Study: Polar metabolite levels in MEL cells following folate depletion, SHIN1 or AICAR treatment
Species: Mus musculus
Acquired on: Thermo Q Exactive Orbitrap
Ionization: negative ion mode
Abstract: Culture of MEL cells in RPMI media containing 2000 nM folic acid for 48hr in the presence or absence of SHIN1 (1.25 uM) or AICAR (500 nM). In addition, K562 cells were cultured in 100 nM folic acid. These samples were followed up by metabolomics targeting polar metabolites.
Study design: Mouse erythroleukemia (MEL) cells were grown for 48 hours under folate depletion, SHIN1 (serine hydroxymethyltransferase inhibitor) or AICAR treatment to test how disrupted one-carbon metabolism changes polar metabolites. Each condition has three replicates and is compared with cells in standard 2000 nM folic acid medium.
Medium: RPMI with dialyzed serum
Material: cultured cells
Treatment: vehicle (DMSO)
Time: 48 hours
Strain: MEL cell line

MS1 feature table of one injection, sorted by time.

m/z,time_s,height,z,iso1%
272.041,548,9.9e4,-,-
170.993,548,9.8e4,-,-
334.058,548,9.7e4,-,-
139.015,548,9.3e4,-,-
198.954,548,8.8e4,-,-
290.051,548,8.4e4,-,-
99.020,548,8.3e4,-,-
155.046,548,8.2e4,-,-
316.067,548,8.2e4,-,-
207.014,548,8.2e4,-,-
357.029,548,8.0e4,-,-
318.046,550,7.6e5,-,-
245.030,550,4.7e5,-,-
274.020,550,2.6e5,-,-
487.084,550,1.9e5,-,-
377.046,550,1.8e5,-,-
246.062,550,1.7e5,-,-
396.078,550,1.3e5,-,-
263.040,550,1.2e5,-,-
277.056,550,9.3e4,-,-
333.046,550,9.1e4,-,-
112.004,550,7.9e4,-,-
130.998,553,5.2e5,-,-
205.035,553,5.0e5,-,-
199.036,553,4.6e5,-,-
168.043,553,2.7e5,-,-
204.015,553,2.4e5,-,-
361.052,553,1.9e5,-,-
118.998,553,1.7e5,-,-
303.036,553,1.4e5,-,-
151.999,553,1.3e5,-,-
362.072,553,1.2e5,-,-
266.088,553,1.1e5,-,-
289.067,553,1.1e5,-,-
321.045,553,1.0e5,-,-
362.053,553,1.0e5,-,-
363.056,553,9.3e4,-,-
185.009,553,8.4e4,-,-
230.030,553,8.2e4,-,-
167.044,555,8.1e5,-,-
165.019,555,7.1e5,1,7
250.056,555,2.8e5,-,-
277.037,555,2.8e5,-,-
121.029,555,2.8e5,-,-
125.035,555,1.9e5,-,-
212.020,555,1.8e5,-,-
188.020,555,1.6e5,-,-
236.023,555,1.4e5,-,-
184.025,555,1.1e5,-,-
194.009,555,1.1e5,-,-
319.078,555,9.5e4,-,-
313.077,555,9.3e4,-,-
333.027,555,9.0e4,-,-
336.057,555,8.8e4,-,-
244.046,555,8.8e4,-,-
258.025,555,8.2e4,-,-
318.052,557,8.1e5,-,-
217.046,557,6.8e5,-,-
124.007,557,6.8e5,-,-
337.041,557,5.9e5,-,-
311.061,557,4.9e5,-,-
307.033,557,3.1e5,-,-
364.052,557,2.6e5,-,-
385.062,557,2.6e5,-,-
146.059,557,2.3e5,-,-
130.014,557,2.3e5,-,-
264.072,557,1.9e5,-,-
355.051,557,1.8e5,-,-
409.099,557,1.6e5,-,-
339.057,557,1.6e5,-,-
109.041,557,1.5e5,-,-
149.009,557,1.4e5,-,-
365.036,557,1.3e5,-,-
684.087,557,1.3e5,-,-
247.093,557,1.1e5,-,-
380.047,557,1.0e5,-,-
90.971,557,9.3e4,-,-
219.051,557,8.3e4,-,-
121.041,560,8.6e5,-,-
84.009,560,3.3e5,-,-
73.569,560,2.1e5,-,-
344.062,560,1.8e5,-,-
73.568,560,1.7e5,-,-
241.083,560,1.6e5,-,-
345.027,560,1.3e5,-,-
534.093,560,1.1e5,-,-
217.035,560,1.0e5,-,-
343.076,560,9.9e4,-,-
91.022,560,8.6e4,-,-
231.062,562,1.0e6,1,13
175.014,562,5.0e5,-,-
153.028,562,4.7e5,-,-
361.022,562,4.1e5,-,-
95.025,562,1.9e5,-,-
201.021,564,6.8e5,-,-
384.018,564,6.3e5,-,-
197.006,564,5.2e5,-,-
373.038,564,5.1e5,1,31
332.062,564,4.3e5,-,-
329.060,564,2.6e5,-,-
350.049,564,1.5e5,-,-
255.233,564,1.3e5,-,-
200.025,564,1.2e5,-,-
175.031,566,1.0e6,-,-
278.998,566,8.8e5,-,-
190.035,566,8.3e5,-,-
358.046,566,6.8e5,-,-
118.051,566,5.9e5,-,-
134.045,566,5.9e5,-,-
127.003,566,5.0e5,-,-
175.035,566,4.7e5,-,-
849.118,566,4.3e5,-,-
383.010,566,2.7e5,-,-
132.030,566,2.7e5,-,-
175.037,566,2.7e5,-,-
318.063,566,1.9e5,-,-
152.996,566,1.6e5,-,-
393.048,566,1.6e5,-,-
186.015,569,8.3e5,-,-
370.022,569,6.4e5,-,-
114.015,569,6.1e5,-,-
114.023,569,5.0e5,-,-
292.067,569,4.5e5,-,-
185.991,569,4.0e5,-,-
115.016,569,3.9e5,-,-
114.025,569,3.7e5,-,-
603.991,569,3.3e5,-,-
283.057,569,3.2e5,-,-
278.002,569,3.0e5,-,-
391.032,569,2.6e5,-,-
466.010,569,2.2e5,-,-
172.025,569,2.1e5,-,-
185.986,569,2.0e5,-,-
115.999,569,2.0e5,-,-
113.012,571,8.1e5,-,-
98.025,571,7.8e5,-,-
85.017,571,7.6e5,-,-
187.001,571,7.2e5,-,-
188.056,571,5.6e5,-,-
161.045,571,2.7e5,-,-
205.046,571,1.7e5,-,-
812.987,571,1.3e5,-,-
471.105,571,1.1e5,-,-
371.000,573,9.4e5,-,-
245.971,573,4.9e5,-,-
139.999,573,4.4e5,-,-
201.999,573,3.9e5,-,-
186.018,573,3.3e5,-,-
114.056,573,3.0e5,-,-
330.027,573,2.6e5,-,-
154.012,573,1.6e5,-,-
157.123,573,1.5e5,-,-
682.130,573,9.5e4,-,-
177.004,575,3.1e5,-,-
144.030,575,2.8e5,-,-
337.088,575,2.3e5,-,-
186.024,575,1.4e5,-,-
324.093,575,1.1e5,-,-
505.058,575,8.6e4,-,-
104.035,578,1.1e6,-,-
255.232,578,1.2e5,-,-
515.069,579,2.2e5,1,25
378.031,580,4.8e5,1,19
493.087,580,4.4e5,1,29
243.014,580,4.0e5,-,-
366.031,580,3.4e5,-,-
148.043,580,1.1e5,-,-
108.042,582,5.9e5,-,-
152.534,582,5.6e5,-,-
328.058,582,5.1e5,-,-
423.030,582,2.5e5,-,-
244.046,582,2.5e5,-,-
355.040,582,2.5e5,-,-
111.020,582,2.5e5,-,-
187.024,582,2.4e5,-,-
378.067,582,2.3e5,-,-
272.088,582,2.3e5,-,-
77.028,582,1.9e5,-,-
397.130,582,1.8e5,-,-
237.124,582,1.7e5,-,-
273.025,582,1.5e5,-,-
219.051,582,1.5e5,-,-
405.067,582,1.2e5,-,-
307.114,582,1.1e5,-,-
376.052,582,1.0e5,-,-
201.040,582,9.8e4,-,-
157.014,582,9.7e4,-,-
332.026,582,9.7e4,-,-
215.019,582,9.6e4,-,-
159.030,582,9.5e4,-,-
119.035,582,9.4e4,-,-
249.025,582,9.3e4,-,-
236.030,582,8.8e4,-,-
116.035,582,8.8e4,-,-
334.078,585,5.8e5,-,-
316.067,585,5.4e5,-,-
348.057,585,4.7e5,-,-
245.030,585,2.7e5,-,-
235.046,585,1.9e5,-,-
367.052,585,1.8e5,-,-
